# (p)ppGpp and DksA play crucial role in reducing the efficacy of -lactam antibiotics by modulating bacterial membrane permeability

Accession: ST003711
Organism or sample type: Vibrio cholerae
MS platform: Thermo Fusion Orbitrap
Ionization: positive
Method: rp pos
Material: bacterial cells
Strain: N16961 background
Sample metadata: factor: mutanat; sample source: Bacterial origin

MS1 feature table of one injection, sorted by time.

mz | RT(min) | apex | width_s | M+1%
482.259 | 7.13 | 7.5e3 | 7 | -
574.262 | 7.13 | 6.1e3 | 7 | -
136.076 | 7.13 | 5.2e3 | 12 | -
142.949 | 7.13 | 4.8e3 | 39 | -
146.081 | 7.13 | 4.6e3 | 58 | -
255.196 | 7.13 | 4.3e3 | 20 | -
670.001 | 7.16 | 2.5e4 | 5 | 88
412.240 | 7.16 | 1.7e4 | 9 | 82
342.239 | 7.16 | 1.2e4 | 16 | -
305.269 | 7.16 | 9.7e3 | 218 | -
118.069 | 7.16 | 8.5e3 | 174 | -
111.044 | 7.16 | 5.3e3 | 35 | -
271.115 | 7.16 | 4.0e3 | 14 | -
356.069 | 7.16 | 3.4e3 | 18 | -
318.181 | 7.19 | 3.8e4 | 5 | -
573.793 | 7.19 | 3.4e4 | 5 | 81
398.756 | 7.19 | 2.9e4 | 7 | 36
609.312 | 7.19 | 2.5e4 | 5 | -
127.075 | 7.19 | 2.0e4 | 243 | -
372.218 | 7.19 | 1.7e4 | 7 | -
432.516 | 7.19 | 1.0e4 | 12 | -
145.050 | 7.19 | 5.5e3 | 20 | -
163.148 | 7.19 | 4.3e3 | 39 | -
382.195 | 7.22 | 3.1e4 | 7 | -
501.253 | 7.22 | 3.0e4 | 9 | 94
404.177 | 7.22 | 1.0e4 | 7 | -
141.091 | 7.22 | 1.0e4 | 12 | -
591.332 | 7.22 | 1.0e4 | 16 | 75
205.012 | 7.22 | 8.1e3 | 149 | -
444.253 | 7.22 | 8.0e3 | 21 | -
443.751 | 7.22 | 7.9e3 | 27 | -
117.102 | 7.22 | 5.4e3 | 99 | -
508.240 | 7.25 | 1.8e4 | 7 | -
419.538 | 7.25 | 8.6e3 | 7 | -
128.107 | 7.25 | 7.4e3 | 62 | -
235.094 | 7.25 | 6.7e3 | 11 | -
244.886 | 7.25 | 4.9e3 | 34 | -
313.199 | 7.25 | 3.8e3 | 11 | -
437.236 | 7.28 | 4.1e4 | 7 | -
432.280 | 7.28 | 3.4e4 | 7 | -
